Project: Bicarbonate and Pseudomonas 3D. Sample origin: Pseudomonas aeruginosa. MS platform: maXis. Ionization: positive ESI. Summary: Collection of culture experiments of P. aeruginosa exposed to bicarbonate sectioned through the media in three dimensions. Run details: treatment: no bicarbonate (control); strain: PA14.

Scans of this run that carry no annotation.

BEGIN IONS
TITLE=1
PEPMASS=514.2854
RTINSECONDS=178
86.095 20
90.052 15
104.051 16
119.063 17
185.088 30
195.061 15
205.077 24
213.089 20
302.134 100
302.918 14
303.132 16
321.917 16
333.202 14
352.905 14
END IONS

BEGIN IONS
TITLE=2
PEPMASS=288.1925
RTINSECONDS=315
120.039 16
132.077 25
159.065 100
160.075 25
172.073 31
175.055 17
184.079 19
185.082 30
186.050 18
186.090 32
190.090 16
198.089 31
270.184 73
271.186 20
END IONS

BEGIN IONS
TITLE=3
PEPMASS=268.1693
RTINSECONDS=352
145.045 21
154.059 11
159.066 27
172.073 27
183.065 42
184.072 35
186.084 20
196.072 32
197.078 27
210.089 100
211.095 25
212.104 15
224.099 15
239.909 10
END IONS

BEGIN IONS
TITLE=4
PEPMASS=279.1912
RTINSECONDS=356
118.063 19
146.057 41
147.064 48
148.070 58
149.022 34
174.052 21
175.061 83
176.063 100
177.070 31
188.071 44
189.072 69
190.069 25
203.091 25
231.120 25
END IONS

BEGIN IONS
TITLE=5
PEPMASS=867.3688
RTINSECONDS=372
437.193 16
438.198 4
453.167 100
454.171 29
455.166 15
END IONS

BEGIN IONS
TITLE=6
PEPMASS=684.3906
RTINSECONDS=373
270.185 100
271.188 30
272.199 16
437.196 5
END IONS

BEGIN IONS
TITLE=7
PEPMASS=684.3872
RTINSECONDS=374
270.184 100
271.187 18
272.199 51
273.203 12
437.191 6
END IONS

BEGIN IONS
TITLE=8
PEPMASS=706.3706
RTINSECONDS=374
171.028 10
207.104 10
237.192 8
261.154 10
275.081 10
292.152 8
365.233 8
407.240 10
409.264 9
435.173 8
436.472 10
437.193 100
438.193 39
439.204 15
END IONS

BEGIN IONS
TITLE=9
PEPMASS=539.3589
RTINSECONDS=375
224.041 5
225.027 4
248.981 4
261.065 4
265.186 6
270.184 72
271.191 15
272.199 100
273.206 6
294.183 4
311.237 5
353.205 4
405.182 5
438.182 5
END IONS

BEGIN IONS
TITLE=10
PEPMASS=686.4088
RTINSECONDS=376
174.989 14
270.186 61
272.001 15
272.201 100
273.203 13
300.209 14
304.082 15
390.972 14
400.916 12
408.751 12
437.192 26
447.228 16
512.021 13
537.100 12
END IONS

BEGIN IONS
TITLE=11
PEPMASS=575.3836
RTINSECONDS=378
123.039 7
153.022 6
279.185 7
288.195 100
289.196 29
289.259 8
290.198 9
309.230 6
314.224 7
349.125 7
349.999 7
364.307 11
423.915 8
449.248 7
END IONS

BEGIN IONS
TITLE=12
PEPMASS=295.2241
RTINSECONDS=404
89.958 20
136.003 18
149.096 19
158.055 18
159.067 100
169.087 19
172.075 69
179.177 17
184.030 17
184.077 35
197.077 19
210.096 17
224.103 25
261.151 18
END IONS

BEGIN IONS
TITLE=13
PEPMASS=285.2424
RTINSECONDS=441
130.064 16
146.055 69
147.064 45
148.068 18
159.065 19
174.054 15
175.062 100
184.072 19
186.053 70
187.060 17
188.067 42
200.067 29
201.075 15
202.087 20
END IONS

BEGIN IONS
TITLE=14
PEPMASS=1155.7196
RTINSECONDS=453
153.125 14
171.135 47
172.137 14
189.147 39
258.119 15
293.123 31
341.274 25
342.268 19
359.277 100
360.279 32
451.295 15
505.332 15
527.310 18
549.302 20
END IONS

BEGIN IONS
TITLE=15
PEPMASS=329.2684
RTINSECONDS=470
91.051 45
95.082 45
97.077 40
116.055 48
132.000 39
146.069 43
159.065 100
184.982 43
210.126 40
248.956 40
270.107 41
293.248 39
327.247 39
329.266 70
END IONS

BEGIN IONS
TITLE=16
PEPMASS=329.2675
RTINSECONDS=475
81.069 80
86.055 61
93.065 86
100.067 53
114.083 55
121.098 89
123.116 53
149.131 71
159.063 100
168.090 54
172.074 53
173.083 53
327.226 93
329.267 63
END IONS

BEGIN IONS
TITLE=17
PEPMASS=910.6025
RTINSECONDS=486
127.141 15
144.056 16
162.074 81
179.147 14
363.006 16
401.266 18
401.325 16
459.318 14
547.147 15
577.520 100
578.525 51
579.529 26
593.556 14
718.609 15
END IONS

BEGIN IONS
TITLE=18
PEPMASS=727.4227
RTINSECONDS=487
315.107 31
345.240 16
347.247 23
349.236 40
349.263 20
350.266 45
351.192 18
377.264 19
399.250 19
401.266 46
402.266 21
425.195 21
435.307 21
727.420 100
END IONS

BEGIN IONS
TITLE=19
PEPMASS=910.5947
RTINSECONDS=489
162.074 100
162.104 15
163.072 34
313.274 28
334.090 16
377.265 24
415.322 18
515.240 18
553.123 16
577.516 95
578.519 64
580.529 17
631.195 15
910.600 26
END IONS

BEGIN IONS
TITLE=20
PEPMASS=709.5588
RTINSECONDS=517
305.250 11
320.315 11
349.206 12
349.278 20
351.197 17
351.249 93
352.251 15
353.265 100
354.269 16
355.276 10
357.093 10
379.284 89
380.288 17
405.299 10
END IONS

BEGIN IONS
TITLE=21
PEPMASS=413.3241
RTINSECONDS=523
97.061 21
110.071 11
141.125 10
153.049 18
154.093 12
161.130 11
189.020 13
214.088 10
229.043 11
259.080 10
335.303 13
394.303 10
411.298 12
413.325 100
END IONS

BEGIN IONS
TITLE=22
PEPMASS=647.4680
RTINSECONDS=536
184.073 30
211.076 19
224.013 18
235.108 17
289.724 20
316.157 17
319.265 19
321.235 28
339.256 17
341.930 18
376.278 25
388.283 19
413.356 19
647.469 100
END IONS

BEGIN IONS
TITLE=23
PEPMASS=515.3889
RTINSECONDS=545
95.084 20
109.093 21
190.066 19
220.175 19
237.900 20
256.256 19
257.247 30
275.254 22
420.504 18
471.297 18
477.837 19
501.709 21
512.713 18
515.393 100
END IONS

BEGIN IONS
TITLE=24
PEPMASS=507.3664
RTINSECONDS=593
56.010 31
95.082 33
101.062 100
109.093 28
130.120 32
139.081 30
177.047 29
195.171 30
206.148 34
313.376 35
460.816 30
492.547 37
505.365 32
505.398 29
END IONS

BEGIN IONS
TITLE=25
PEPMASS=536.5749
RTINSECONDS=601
149.068 19
252.262 21
254.282 17
264.268 100
282.271 28
334.903 17
362.265 18
417.242 17
446.317 16
495.300 72
496.307 26
520.569 25
534.478 19
536.581 98
END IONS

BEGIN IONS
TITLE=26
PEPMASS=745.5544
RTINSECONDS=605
89.059 14
137.038 18
164.004 17
184.071 41
265.246 22
375.317 18
392.291 18
409.333 23
579.502 16
602.536 18
603.536 100
604.528 47
605.535 40
606.562 15
END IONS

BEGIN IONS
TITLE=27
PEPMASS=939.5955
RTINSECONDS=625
189.111 9
297.196 9
416.178 13
527.285 12
528.337 10
530.312 10
581.221 11
583.377 13
603.531 9
640.288 13
694.373 11
751.448 9
936.645 10
939.597 100
END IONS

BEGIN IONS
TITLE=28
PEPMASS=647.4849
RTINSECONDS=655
127.142 20
171.013 20
203.091 18
264.265 30
278.233 18
282.286 30
335.222 51
338.339 18
391.235 29
535.339 18
599.542 23
645.465 37
645.557 27
647.484 100
END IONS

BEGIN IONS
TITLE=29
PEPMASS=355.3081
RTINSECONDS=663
101.070 17
119.080 24
158.083 25
159.092 16
160.097 21
171.092 23
172.098 14
191.127 14
193.147 16
213.204 16
216.114 17
284.289 21
353.302 14
355.310 100
END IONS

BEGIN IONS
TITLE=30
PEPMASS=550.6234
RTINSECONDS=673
101.068 16
133.100 15
190.900 15
258.080 14
264.266 41
268.173 21
270.280 21
278.275 22
284.293 14
299.351 19
464.522 22
503.375 15
536.147 16
550.628 100
END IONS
